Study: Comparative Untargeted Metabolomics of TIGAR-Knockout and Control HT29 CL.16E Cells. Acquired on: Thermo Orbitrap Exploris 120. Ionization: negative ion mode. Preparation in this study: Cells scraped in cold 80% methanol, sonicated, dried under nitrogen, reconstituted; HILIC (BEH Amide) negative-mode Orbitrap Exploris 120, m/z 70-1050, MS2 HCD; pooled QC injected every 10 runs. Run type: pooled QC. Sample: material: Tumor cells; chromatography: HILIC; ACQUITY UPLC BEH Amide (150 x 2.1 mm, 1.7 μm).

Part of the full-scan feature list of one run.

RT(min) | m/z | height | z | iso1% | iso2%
7.05 | 240.8709 | 7.9e4 | - | - | -
7.06 | 273.8831 | 2.6e5 | - | - | -
7.06 | 274.8807 | 1.4e5 | - | - | -
7.07 | 233.9243 | 2.8e5 | 1 | 17 | -
7.07 | 234.9209 | 1.9e5 | - | - | -
7.07 | 155.9470 | 5.9e5 | 1 | 14 | 6
7.07 | 173.9576 | 4.9e5 | 1 | 15 | -
7.07 | 256.9612 | 4.1e5 | - | - | -
7.07 | 156.9442 | 3.5e5 | - | - | -
7.07 | 174.9543 | 3.2e5 | - | - | -
7.07 | 250.9818 | 2.2e5 | - | - | -
7.07 | 293.0287 | 1.1e5 | - | - | -
7.07 | 313.9310 | 1.1e5 | - | - | -
7.07 | 179.9832 | 6.8e4 | - | - | -
7.08 | 166.9838 | 3.9e5 | - | - | -
7.08 | 197.9935 | 2.1e5 | - | - | -
7.08 | 186.0772 | 1.6e5 | 1 | 12 | -
7.08 | 198.9912 | 1.5e5 | - | - | -
7.08 | 296.8826 | 1.1e5 | - | - | -
7.08 | 314.9301 | 9.3e4 | - | - | -
7.09 | 178.9838 | 6.4e5 | 1 | 4 | 8
7.09 | 398.1231 | 1.7e5 | 1 | 13 | -
7.09 | 204.9134 | 8.2e4 | - | - | -
7.09 | 310.1409 | 1.1e5 | - | - | -
7.09 | 224.0929 | 1.0e5 | - | - | -
7.09 | 168.0667 | 1.0e5 | - | - | -
7.09 | 171.0663 | 9.5e4 | - | - | -
7.10 | 242.1035 | 2.1e5 | 1 | 13 | -
7.10 | 268.1304 | 1.7e5 | - | - | -
7.10 | 215.1038 | 9.8e4 | - | - | -
7.10 | 160.0378 | 9.2e4 | - | - | -
7.12 | 306.8252 | 8.1e4 | - | - | -
7.15 | 192.0182 | 7.9e4 | - | - | -
7.15 | 160.0377 | 1.1e5 | - | - | -
7.20 | 190.8920 | 2.7e5 | - | - | -
7.20 | 274.8358 | 1.8e5 | - | - | -
7.21 | 254.8716 | 3.5e5 | - | - | -
7.21 | 236.8489 | 2.1e5 | - | - | -
7.21 | 392.7840 | 1.8e5 | - | - | -
7.21 | 172.9260 | 1.3e5 | - | - | -
7.21 | 160.0377 | 1.3e5 | - | - | -
7.21 | 203.0871 | 1.3e5 | - | - | -
7.22 | 239.8626 | 1.9e5 | - | - | -
7.22 | 310.8382 | 9.5e4 | - | - | -
7.22 | 350.8508 | 1.6e5 | - | - | -
7.23 | 198.9053 | 4.0e5 | - | - | -
7.23 | 150.9471 | 2.9e5 | - | - | -
7.23 | 256.8700 | 9.6e4 | - | - | -
7.23 | 377.7734 | 8.3e4 | - | - | -
7.23 | 200.9034 | 7.6e4 | - | - | -
7.24 | 240.8573 | 5.7e5 | - | - | -
7.24 | 294.8851 | 3.2e5 | - | - | -
7.24 | 177.9315 | 3.0e5 | - | - | -
7.24 | 210.8819 | 2.3e5 | - | - | -
7.24 | 160.9494 | 1.7e5 | - | - | -
7.24 | 330.8021 | 1.4e5 | - | - | -
7.24 | 301.8279 | 1.4e5 | - | - | -
7.24 | 328.8037 | 4.5e5 | - | - | -
7.24 | 188.9029 | 4.1e5 | - | - | -
7.24 | 296.8234 | 3.6e5 | - | - | -
7.24 | 378.7689 | 2.9e5 | - | - | -
7.24 | 174.9835 | 2.4e5 | - | - | -
7.24 | 334.8383 | 1.3e5 | - | - | -
7.24 | 310.7936 | 1.1e5 | - | - | -
7.24 | 376.7880 | 8.1e4 | - | - | -
7.24 | 212.8778 | 8.1e4 | - | - | -
7.25 | 238.8754 | 1.4e5 | - | - | -
7.25 | 320.8226 | 4.1e5 | - | - | -
7.25 | 319.8209 | 3.6e5 | - | - | -
7.25 | 373.7888 | 3.6e5 | - | - | -
7.25 | 153.0670 | 2.4e5 | 1 | 13 | -
7.25 | 272.8467 | 1.7e5 | - | - | -
7.25 | 322.8204 | 1.3e5 | - | - | -
7.25 | 370.8043 | 9.9e4 | - | - | -
7.25 | 375.7884 | 9.5e4 | - | - | -
7.25 | 235.8774 | 9.1e4 | - | - | -
7.25 | 240.8636 | 7.5e4 | - | - | -
7.26 | 270.8488 | 6.1e5 | - | - | -
7.26 | 326.8152 | 3.4e5 | - | - | -
7.26 | 212.9394 | 2.6e5 | - | - | -
7.27 | 160.0377 | 1.2e5 | - | - | -
7.27 | 161.0219 | 6.8e4 | - | - | -
7.28 | 156.9396 | 7.8e4 | 1 | 18 | -
7.31 | 266.8802 | 7.4e4 | - | - | -
7.33 | 160.0378 | 9.3e4 | - | - | -
7.34 | 174.9472 | 1.0e5 | - | - | -
7.35 | 155.0656 | 1.3e5 | - | - | -
7.35 | 198.9913 | 7.5e4 | - | - | -
7.35 | 165.0194 | 7.1e4 | 1 | 16 | -
7.35 | 194.9059 | 2.9e5 | - | - | -
7.35 | 242.1035 | 1.5e5 | 1 | 14 | -
7.35 | 186.0772 | 1.1e5 | - | - | -
7.36 | 215.1039 | 9.5e4 | - | - | -
7.36 | 197.9936 | 9.3e4 | 1 | 24 | -
7.36 | 236.9529 | 7.6e4 | - | - | -
7.36 | 171.0663 | 7.3e4 | - | - | -
7.37 | 221.0308 | 4.9e5 | 1 | 4 | -
7.37 | 241.1194 | 1.9e5 | - | - | -
7.37 | 256.9612 | 1.1e5 | - | - | -
7.38 | 178.9838 | 3.1e5 | 1 | 4 | 7
